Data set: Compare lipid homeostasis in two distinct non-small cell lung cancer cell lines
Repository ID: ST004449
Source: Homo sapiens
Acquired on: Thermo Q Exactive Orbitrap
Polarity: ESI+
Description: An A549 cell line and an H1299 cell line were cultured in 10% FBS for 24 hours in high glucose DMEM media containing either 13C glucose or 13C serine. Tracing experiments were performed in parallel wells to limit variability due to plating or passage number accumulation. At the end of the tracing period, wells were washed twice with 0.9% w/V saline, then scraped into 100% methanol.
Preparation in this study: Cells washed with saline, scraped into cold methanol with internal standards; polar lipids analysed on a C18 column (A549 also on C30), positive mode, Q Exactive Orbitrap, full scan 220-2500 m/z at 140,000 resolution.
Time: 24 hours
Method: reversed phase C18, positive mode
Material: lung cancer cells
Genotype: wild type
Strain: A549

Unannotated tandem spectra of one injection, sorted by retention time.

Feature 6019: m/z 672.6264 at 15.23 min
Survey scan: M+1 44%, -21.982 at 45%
strong (>30%): 672.6257
medium (5-30%): 311.2938 283.2640 274.3002 272.2952 270.2860 232.2059
weak (<5%): 356.8575 239.2977 167.2060

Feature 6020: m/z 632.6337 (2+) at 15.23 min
strong (>30%): 264.2680
medium (5-30%): 282.2788 252.2677
weak (<5%): 91.9978 82.0651

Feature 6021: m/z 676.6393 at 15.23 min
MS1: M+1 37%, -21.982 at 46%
strong (>30%): 676.6384
medium (5-30%): 276.3077 274.3017
weak (<5%): 529.2670 397.1268 310.9982 278.3154 162.0485 70.0957

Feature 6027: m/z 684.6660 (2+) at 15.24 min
strong (>30%): 684.6654
medium (5-30%): 569.4022
weak (<5%): 545.4258 385.3309 299.5497 201.2402 174.4428 174.3886 112.2117 101.4168 89.0595 86.6601 78.2361 77.5508

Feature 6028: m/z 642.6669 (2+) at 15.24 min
strong (>30%): 274.3013 272.2949 270.2883 264.2681
medium (5-30%): 292.3123 290.3045 288.2996 282.2787 273.2974 268.2815 265.2710 262.3008 260.2941 258.2876 252.2682 171.0136
weak (<5%): 647.8913 368.3815 294.7370 232.0963 208.2487 176.8692

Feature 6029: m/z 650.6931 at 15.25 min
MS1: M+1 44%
strong (>30%): 264.2681
medium (5-30%): 282.2781 278.3148 276.3083 274.3017 272.2950 270.2877 252.2681
weak (<5%): 266.2748 265.2720 82.0649

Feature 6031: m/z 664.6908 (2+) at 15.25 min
strong (>30%): 278.3154 276.3078 274.3018 272.2940 264.2681
medium (5-30%): 496.2685 495.2628 440.2043 294.3195 292.3121 290.3060 282.2792 270.2890 268.2816 266.2740 265.2705 262.3018 252.2679 91.9980
weak (<5%): 396.8252 277.5384 133.5268

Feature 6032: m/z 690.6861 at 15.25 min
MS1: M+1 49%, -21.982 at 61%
strong (>30%): 690.6854
medium (5-30%): 206.2668
weak (<5%): 213.6919 148.4700 127.8546 124.4470 124.3648 111.9542 75.6278 51.3828

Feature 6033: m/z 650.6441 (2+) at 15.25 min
strong (>30%): 264.2679
medium (5-30%): 282.2786 278.3152 276.3087 274.3007 272.2944 252.2681
weak (<5%): 270.2875 268.2815 82.0648

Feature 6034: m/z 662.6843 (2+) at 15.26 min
strong (>30%): 276.3080 274.3017 272.2952 264.2678
medium (5-30%): 292.3094 290.3072 282.2786 278.3145 273.2967 271.2908 270.2874 266.2745 265.2708 264.3088 262.3019 260.2945 252.2684 229.0026 173.0109 172.0144 171.0141 91.9915

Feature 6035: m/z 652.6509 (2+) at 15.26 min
strong (>30%): 264.2680
medium (5-30%): 282.2776 278.3162 276.3084 274.3003 272.2946 270.2876 266.2747 265.2717 252.2682
weak (<5%): 280.3212 268.2812 82.0652

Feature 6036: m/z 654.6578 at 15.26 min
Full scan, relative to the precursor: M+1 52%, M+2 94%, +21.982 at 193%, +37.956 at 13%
strong (>30%): 264.2679
medium (5-30%): 282.2786 276.3085 274.3014 272.2952 270.2873 268.2807 266.2741 265.2720 252.2674
weak (<5%): 280.3221 278.3145

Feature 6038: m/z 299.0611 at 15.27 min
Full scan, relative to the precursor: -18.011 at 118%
strong (>30%): 285.0280 283.0483
medium (5-30%): 299.0603 281.0575 268.9956 267.0155 135.0024 123.0798 94.0759 91.0572 73.0468
weak (<5%): 82.9448 50.9391

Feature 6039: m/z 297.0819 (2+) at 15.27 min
strong (>30%): 299.0610
medium (5-30%): 283.0298 281.0502
weak (<5%): 266.9982 225.0423 91.0572 73.0466

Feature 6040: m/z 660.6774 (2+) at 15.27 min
strong (>30%): 391.3047 274.3017 272.2948 270.2886 264.2678 171.0138
medium (5-30%): 643.5928 292.3128 290.3041 288.2982 282.2789 278.3141 276.3079 273.2990 271.2914 268.2809 264.2935 262.3018 260.2954 155.0192 153.0030
weak (<5%): 407.2990

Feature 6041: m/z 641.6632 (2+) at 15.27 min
strong (>30%): 273.2982 272.2949 271.2917 270.2885 269.2841 268.2808 265.2718 264.2677
medium (5-30%): 623.6628 606.8476 530.8197 434.2594 386.3392 358.3089 338.7690 282.2787 252.2670 235.0195 185.0289 126.7461 105.0693 103.5448

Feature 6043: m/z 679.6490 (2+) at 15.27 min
strong (>30%): 679.6561
medium (5-30%): 587.5562 550.4836 485.0491 355.9222 312.6502 274.3026 272.0837 186.5761 146.0191 124.5556 124.4313 121.9550 61.1020 50.9546

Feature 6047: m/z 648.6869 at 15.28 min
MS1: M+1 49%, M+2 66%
strong (>30%): 276.3083 274.3017 264.2680
medium (5-30%): 294.3171 292.3109 282.2791 280.3219 278.3149 275.3047 272.2954 270.2877 268.2821 266.2747 265.2710 264.3084 262.3015 252.2679 60.0445
weak (<5%): 369.7069 296.3264 274.3320 82.0649

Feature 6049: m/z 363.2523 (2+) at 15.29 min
strong (>30%): 149.0231 57.0700
weak (<5%): 167.0341 99.1164

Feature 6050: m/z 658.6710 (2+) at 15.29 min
strong (>30%): 276.3080 274.3012 272.2949 270.2877 264.2675
medium (5-30%): 575.7161 513.0223 424.9564 424.7663 359.3091 325.1588 290.3051 282.2788 280.3978 278.3153 271.2924 268.2810 266.2750 265.2717 260.2945 258.2886 252.2681

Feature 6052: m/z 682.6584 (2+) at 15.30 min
strong (>30%): 682.6573
medium (5-30%): 646.6318 382.3855 381.3834 100.1117
weak (<5%): 316.1030 257.6070 174.6127 91.6383 90.7526 79.8618 79.1151 78.5201 61.1310 53.7609

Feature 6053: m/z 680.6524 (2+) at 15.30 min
strong (>30%): 680.6525
medium (5-30%): 278.3150 276.3072
weak (<5%): 470.1653 449.3522 437.5997 356.5061 348.1953 274.2997 176.5736 157.2753 89.0311 86.0240 81.1911 77.6432 75.8415 68.0053 63.7388 54.6605

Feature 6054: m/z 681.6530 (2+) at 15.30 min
strong (>30%): 681.6576 645.6277 381.3826 100.1119
medium (5-30%): 710.4929 381.0170 364.3547 356.1747 355.5980 343.8940 237.5343 156.8455 131.2267 121.1381 117.1387 115.6907 103.2134 101.1928 92.3346 91.9914 84.4337 63.2644

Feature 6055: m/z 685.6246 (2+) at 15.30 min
strong (>30%): 386.3406 384.3249 105.0697
medium (5-30%): 528.2991 403.3675 401.3502 355.2993 171.0135 131.0857 117.0697
weak (<5%): 349.6191 300.5414 270.6986 234.0865 122.0964 112.9616 91.3593 68.1572

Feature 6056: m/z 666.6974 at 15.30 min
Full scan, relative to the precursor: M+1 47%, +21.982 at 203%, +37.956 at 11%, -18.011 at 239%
strong (>30%): 276.3085 274.3017 264.2682
medium (5-30%): 384.4017 383.3961 382.3902 381.3803 294.3204 292.3107 282.2776 278.3155 277.3129 272.2944 270.2885 266.2740 265.2712 264.3088 264.2995 262.3013 252.2678 100.1120 68.9447

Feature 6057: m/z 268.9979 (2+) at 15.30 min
strong (>30%): 104.9921
medium (5-30%): 186.9950
weak (<5%): 62.9817

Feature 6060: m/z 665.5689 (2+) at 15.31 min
strong (>30%): 665.5691 647.6393 383.3986 381.3824 366.3709 276.3082 275.3043 274.3019 273.2977 265.2712 264.2676 100.1118
medium (5-30%): 312.5811 278.3160 277.3121 272.2937 135.4322 100.1063 91.9979 66.3622 59.1142 55.5233

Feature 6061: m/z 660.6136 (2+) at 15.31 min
strong (>30%): 274.3013 272.2941 264.2681 171.0137
medium (5-30%): 643.5845 391.3039 292.3119 290.3048 282.2759 278.3150 276.3081 270.2879 268.2813 262.3011 155.0188 153.0031
weak (<5%): 273.2979 265.2708 215.5684 106.2439 88.6819 85.4000

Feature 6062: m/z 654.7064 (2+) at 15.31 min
strong (>30%): 264.2678
medium (5-30%): 282.2786 276.3079 274.3010 272.2953 270.2871 268.2815 266.2740 265.2710 252.2677
weak (<5%): 651.5009 423.2281 372.3987 365.1063 356.4769 334.9556 292.3130 278.3164 250.9989 150.9642 121.0061 82.0649

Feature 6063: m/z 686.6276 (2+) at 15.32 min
strong (>30%): 387.3449 386.3404 385.3271 105.0698
medium (5-30%): 404.3689 401.3541 384.3255 367.1448 356.3060 308.1982 274.1989 216.7148 158.4695 145.1009 106.0732 102.3647 96.0454 81.5673 80.0391 77.5347 60.5268 54.6425

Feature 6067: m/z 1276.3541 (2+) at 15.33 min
strong (>30%): 359.0275 355.0688 299.0609 285.0088 239.0944 225.0425 167.0552
medium (5-30%): 429.0880 418.9936 415.0364 344.9756 341.0169 283.0299 281.0502 227.0214 221.0838 149.0445 91.0572
weak (<5%): 342.9944 295.1035 273.1599 268.9768

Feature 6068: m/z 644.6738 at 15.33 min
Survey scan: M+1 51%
strong (>30%): 276.3079 274.3014 272.2949 264.2677
medium (5-30%): 292.3105 290.3047 282.2780 273.9415 271.2894 270.2875 266.2732 264.3067 264.2998 262.3020 258.2897 252.2672 56.0497
weak (<5%): 182.9724 91.9906

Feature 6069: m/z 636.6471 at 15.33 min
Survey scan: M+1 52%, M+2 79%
strong (>30%): 264.2679
medium (5-30%): 282.2777 268.2812 265.2717 252.2671
weak (<5%): 485.2988 266.2751 82.0649

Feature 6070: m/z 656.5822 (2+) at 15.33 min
strong (>30%): 439.3778 274.3016 270.2874 264.2678 95.0856 57.0700
medium (5-30%): 467.4089 411.3462 282.2788 276.3087 272.2947 268.2819 266.2746 265.2719 252.2677 183.1733 109.1010 85.1011 83.0855 81.0699 71.0854 69.0698

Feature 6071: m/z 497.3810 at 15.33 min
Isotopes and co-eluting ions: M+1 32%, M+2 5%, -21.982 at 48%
strong (>30%): 497.3759 308.3447 121.1167 117.0288 70.9203 53.9043

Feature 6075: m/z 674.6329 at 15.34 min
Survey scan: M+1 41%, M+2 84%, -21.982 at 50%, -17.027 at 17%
strong (>30%): 674.6322
medium (5-30%): 622.6160 357.1416 276.3093 274.3018 272.2950
weak (<5%): 359.3260 350.7113 211.8048 71.0354

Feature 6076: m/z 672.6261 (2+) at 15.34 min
strong (>30%): 672.6246
medium (5-30%): 276.3083 274.3010 272.2931 270.2887
weak (<5%): 363.5884 201.1955 96.3411 92.0719 85.2309 60.5639 60.3908 60.3225 51.7235

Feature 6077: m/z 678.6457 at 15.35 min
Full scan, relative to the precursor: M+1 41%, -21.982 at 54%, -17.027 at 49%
strong (>30%): 678.6450 264.2682
medium (5-30%): 276.3089 150.1493 99.0304 89.0591

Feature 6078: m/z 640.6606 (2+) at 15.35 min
strong (>30%): 272.2945 270.2880 264.2681 185.0302 169.0343 167.0188
medium (5-30%): 658.6035 643.2596 471.5255 406.3251 384.0688 268.2816 266.2745 260.2961 252.2683 209.9015 178.0410 170.3202 167.6104 153.0391 126.2610 74.1895

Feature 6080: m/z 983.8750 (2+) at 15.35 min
strong (>30%): 401.3517 384.3251
medium (5-30%): 950.8701 665.5918 459.2599 355.2982 241.2260 224.4211 215.4810 186.3129 169.3350 168.3376 167.0542 145.1005 131.0849 105.0698 91.9903 91.0578 89.0140

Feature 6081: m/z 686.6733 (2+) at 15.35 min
strong (>30%): 686.6713 387.3445 386.3403 385.3285 384.3238 105.0698
medium (5-30%): 714.0415 484.2635 402.3560 274.3018 272.2955 215.4041 190.2823 131.0858 121.1784 106.0730 100.1805 89.0040 81.2550 66.5946 52.5785 51.6968

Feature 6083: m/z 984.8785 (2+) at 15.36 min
strong (>30%): 402.3570 401.3510 385.3293 384.3262
medium (5-30%): 666.5972 484.9420 371.6775 358.3285 356.3020 355.2974 301.0553 131.0855 124.9715 119.0888 105.0701 91.1637 91.0569

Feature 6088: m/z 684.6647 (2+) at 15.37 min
strong (>30%): 684.6685 270.2898 264.2691
medium (5-30%): 569.3997 348.7138 285.8640 272.2943 210.1975 121.1896 116.7769 103.5652 89.0597 77.8654 75.7465

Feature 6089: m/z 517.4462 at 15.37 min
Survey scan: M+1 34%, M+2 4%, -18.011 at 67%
strong (>30%): 495.9803 328.1049 240.8942 232.9262

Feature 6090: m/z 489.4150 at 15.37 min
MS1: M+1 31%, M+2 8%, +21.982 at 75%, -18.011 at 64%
strong (>30%): 415.4893 285.0754 235.7389 91.9977

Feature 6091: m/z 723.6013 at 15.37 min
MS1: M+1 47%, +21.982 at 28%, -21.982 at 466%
strong (>30%): 723.6008
medium (5-30%): 485.7230 382.8759 267.9836 214.7774 163.1787 144.0548 68.0158

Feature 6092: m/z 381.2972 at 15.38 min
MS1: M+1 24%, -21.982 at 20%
strong (>30%): 381.2922
medium (5-30%): 305.8178 198.7651 62.9821

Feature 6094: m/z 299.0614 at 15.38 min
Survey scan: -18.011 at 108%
strong (>30%): 285.0272 283.0488
medium (5-30%): 299.0609 268.9957 267.0177 227.0412 209.0791 158.1916 135.0025 91.0573 78.0966 73.0468

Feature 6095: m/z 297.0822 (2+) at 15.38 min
strong (>30%): 299.0610
medium (5-30%): 283.0298 281.0502
weak (<5%): 266.9988 225.0424 91.0572 73.0467

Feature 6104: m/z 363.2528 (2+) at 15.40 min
strong (>30%): 149.0231 57.0700
weak (<5%): 167.0340 104.9922 99.1167

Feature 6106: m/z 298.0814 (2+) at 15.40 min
strong (>30%): 300.0616
medium (5-30%): 284.0302 282.0505
weak (<5%): 226.0420 91.0572

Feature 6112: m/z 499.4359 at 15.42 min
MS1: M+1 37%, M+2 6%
strong (>30%): 171.0136
medium (5-30%): 475.3999 391.3045 239.1127 223.1174 155.0186 153.0032
weak (<5%): 221.1010 137.0085

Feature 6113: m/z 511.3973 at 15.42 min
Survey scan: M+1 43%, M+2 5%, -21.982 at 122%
strong (>30%): 174.5695 174.1395 173.0059 60.3412 51.0672

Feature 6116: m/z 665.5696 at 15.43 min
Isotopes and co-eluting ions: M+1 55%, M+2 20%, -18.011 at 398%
strong (>30%): 665.5688 647.6451 383.3983 381.3832 364.3578 100.1121
medium (5-30%): 285.0180 280.7395

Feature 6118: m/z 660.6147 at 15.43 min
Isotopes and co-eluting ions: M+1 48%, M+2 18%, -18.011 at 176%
strong (>30%): 171.0136
medium (5-30%): 643.5894 391.3045 264.2688 155.0188 153.0031
weak (<5%): 407.2995 365.1011 324.7734 281.9561 219.8876 139.0257

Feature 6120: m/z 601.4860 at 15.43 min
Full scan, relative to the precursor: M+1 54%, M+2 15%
strong (>30%): 601.4852 229.0010 214.9854 213.0061 197.0112
medium (5-30%): 560.0427 557.8324 356.7170 265.1089 110.0995 57.0699 55.0303

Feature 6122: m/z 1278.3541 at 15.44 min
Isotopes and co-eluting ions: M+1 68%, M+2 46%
strong (>30%): 359.0276 355.0683 300.0627 299.0610 285.0086 239.0943 225.0423 167.0550 91.0572
medium (5-30%): 418.9949 361.0250 360.0265 356.0665 344.9764 301.0598 286.0089 281.0504 240.0946 227.0410 221.0835 149.0447 91.9994

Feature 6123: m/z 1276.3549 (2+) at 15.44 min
strong (>30%): 359.0266 355.0695 299.0608 285.0103 239.0944 225.0425 167.0552 91.0571
medium (5-30%): 712.6243 429.0877 418.9972 415.0354 344.9747 341.0167 314.9026 302.8221 295.0978 281.0513 227.0222 221.0834 201.9998 149.0445

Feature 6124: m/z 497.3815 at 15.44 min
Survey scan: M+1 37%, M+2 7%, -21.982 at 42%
strong (>30%): 497.3769 324.9444 253.1982 187.1060 125.8803
medium (5-30%): 53.9100

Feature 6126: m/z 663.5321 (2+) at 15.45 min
strong (>30%): 551.3266 495.2641 439.2032
medium (5-30%): 607.3840 421.0752 383.1420 347.7912 264.2689 193.2008 188.6500 187.8774 173.6759 143.8194 140.5210 125.6516 91.9988 67.6659 64.6506 60.9704 60.0986 57.0701 56.1314

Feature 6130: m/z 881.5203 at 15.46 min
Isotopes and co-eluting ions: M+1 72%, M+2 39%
strong (>30%): 184.0729
medium (5-30%): 854.1809 796.0057 734.4011 588.6669 558.7838 464.7958 415.1233 401.1079 270.9928 268.9767 256.9773 254.9990 254.9623 240.9826

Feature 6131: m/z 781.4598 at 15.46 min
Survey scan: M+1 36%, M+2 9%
strong (>30%): 527.7365 251.7339 109.1002 108.1460 95.0858 67.9336

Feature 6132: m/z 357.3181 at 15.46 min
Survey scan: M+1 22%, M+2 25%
strong (>30%): 95.0157
medium (5-30%): 131.0886 105.0364 77.0051 61.0105
weak (<5%): 259.8188 199.1461 139.8309 109.0439 93.0366 79.0209 71.0858
